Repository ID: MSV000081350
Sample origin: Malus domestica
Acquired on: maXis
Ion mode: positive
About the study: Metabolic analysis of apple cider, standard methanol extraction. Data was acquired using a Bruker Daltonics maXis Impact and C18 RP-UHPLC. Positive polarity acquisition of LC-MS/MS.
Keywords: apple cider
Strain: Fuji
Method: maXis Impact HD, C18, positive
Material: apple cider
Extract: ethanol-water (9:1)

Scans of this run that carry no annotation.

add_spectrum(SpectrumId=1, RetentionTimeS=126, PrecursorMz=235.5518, peaks={89.040: 11, 116.965: 11, 117.033: 25, 124.990: 7, 135.044: 39, 136.046: 9, 143.004: 21, 145.028: 30, 161.011: 12, 163.038: 100, 164.041: 7, 164.984: 15, 179.024: 5, 187.026: 7, 189.005: 7, 203.026: 12, 231.015: 10})

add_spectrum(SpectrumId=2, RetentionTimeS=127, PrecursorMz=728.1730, peaks={163.039: 74, 164.042: 8, 355.101: 8, 374.077: 9, 375.126: 11, 377.084: 100, 378.088: 12, 411.060: 3, 429.070: 3, 585.114: 7})

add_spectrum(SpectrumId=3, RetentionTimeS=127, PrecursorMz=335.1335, peaks={71.013: 7, 73.029: 4, 85.030: 8, 101.025: 5, 113.022: 4, 117.035: 6, 131.031: 4, 135.043: 23, 145.029: 13, 149.013: 6, 159.028: 6, 159.102: 9, 163.039: 100, 164.042: 7, 167.023: 7, 185.012: 4, 203.019: 5, 239.048: 6, 249.034: 8, 267.040: 10, 273.032: 4, 291.035: 7, 305.055: 4, 309.049: 14, 321.050: 5})

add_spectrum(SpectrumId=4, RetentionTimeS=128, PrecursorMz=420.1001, peaks={117.032: 3, 135.044: 14, 145.028: 9, 162.039: 4, 163.039: 100, 164.042: 11, 231.018: 5, 249.029: 6, 250.054: 4, 255.017: 5, 267.039: 3, 273.026: 16, 393.046: 4, 411.059: 8})

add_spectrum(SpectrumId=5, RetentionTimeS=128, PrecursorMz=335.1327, peaks={73.030: 5, 85.032: 4, 113.024: 11, 131.000: 5, 131.033: 5, 135.044: 18, 145.029: 5, 151.005: 5, 159.101: 8, 161.016: 4, 163.039: 100, 164.044: 7, 167.022: 5, 170.995: 5, 203.023: 4, 249.024: 5, 250.030: 4, 267.037: 9, 273.027: 6, 291.040: 25, 309.049: 9, 321.052: 4, 323.064: 8, 327.059: 6})

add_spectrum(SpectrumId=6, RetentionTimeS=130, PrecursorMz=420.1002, peaks={117.033: 3, 131.004: 5, 135.044: 11, 145.030: 6, 149.012: 4, 162.036: 8, 163.039: 100, 164.041: 12, 203.019: 3, 204.045: 3, 213.007: 3, 231.014: 4, 249.028: 5, 250.051: 17, 267.038: 5, 273.029: 9, 282.087: 3, 299.111: 7, 369.052: 3, 393.052: 4, 405.071: 3, 411.063: 7})

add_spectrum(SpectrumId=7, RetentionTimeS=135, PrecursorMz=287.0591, peaks={89.040: 10, 117.034: 19, 131.001: 22, 135.043: 26, 136.047: 5, 145.027: 18, 149.011: 34, 163.039: 100, 164.042: 10, 167.021: 22, 170.997: 5, 189.008: 5, 245.027: 6})

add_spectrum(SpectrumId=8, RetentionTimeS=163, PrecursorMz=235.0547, peaks={91.054: 30, 98.975: 11, 119.048: 75, 120.053: 6, 124.990: 13, 129.066: 5, 131.001: 19, 134.994: 6, 142.999: 10, 147.044: 100, 148.047: 6, 149.011: 26, 151.975: 5, 161.013: 12, 164.983: 5, 167.023: 5, 170.994: 5, 203.023: 6})

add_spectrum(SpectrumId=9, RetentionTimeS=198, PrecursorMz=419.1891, peaks={123.115: 3, 127.039: 3, 131.001: 2, 133.029: 2, 149.011: 3, 158.999: 3, 162.992: 3, 174.074: 3, 183.080: 3, 192.085: 6, 219.019: 5, 227.085: 2, 237.026: 3, 239.092: 2, 255.095: 5, 275.073: 2, 287.148: 3, 291.038: 3, 309.049: 3, 321.122: 7, 323.052: 3, 347.137: 4, 365.147: 19, 366.155: 2, 417.286: 6, 419.188: 100})

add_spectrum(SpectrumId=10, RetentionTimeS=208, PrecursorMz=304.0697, peaks={98.976: 26, 107.050: 70, 111.010: 20, 121.028: 17, 131.001: 18, 137.024: 43, 143.095: 15, 145.052: 17, 146.997: 19, 149.010: 21, 153.018: 86, 165.019: 29, 189.008: 14, 201.009: 20, 201.052: 27, 202.107: 25, 206.998: 14, 219.018: 21, 225.008: 42, 229.049: 100, 243.019: 74, 245.151: 15, 247.057: 22, 257.042: 53, 261.027: 33, 274.049: 28, 275.053: 15, 285.039: 73})

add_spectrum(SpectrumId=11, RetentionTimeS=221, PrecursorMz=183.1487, peaks={56.968: 5, 72.082: 100, 73.085: 12, 84.015: 7, 93.021: 36, 94.024: 5, 112.029: 18, 112.990: 5, 131.002: 9, 149.011: 16, 165.006: 5, 167.023: 20})

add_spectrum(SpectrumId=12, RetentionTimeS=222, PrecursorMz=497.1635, peaks={147.043: 5, 202.108: 6, 206.073: 5, 301.089: 5, 321.127: 27, 322.140: 7, 363.144: 12, 453.170: 13, 497.162: 100})
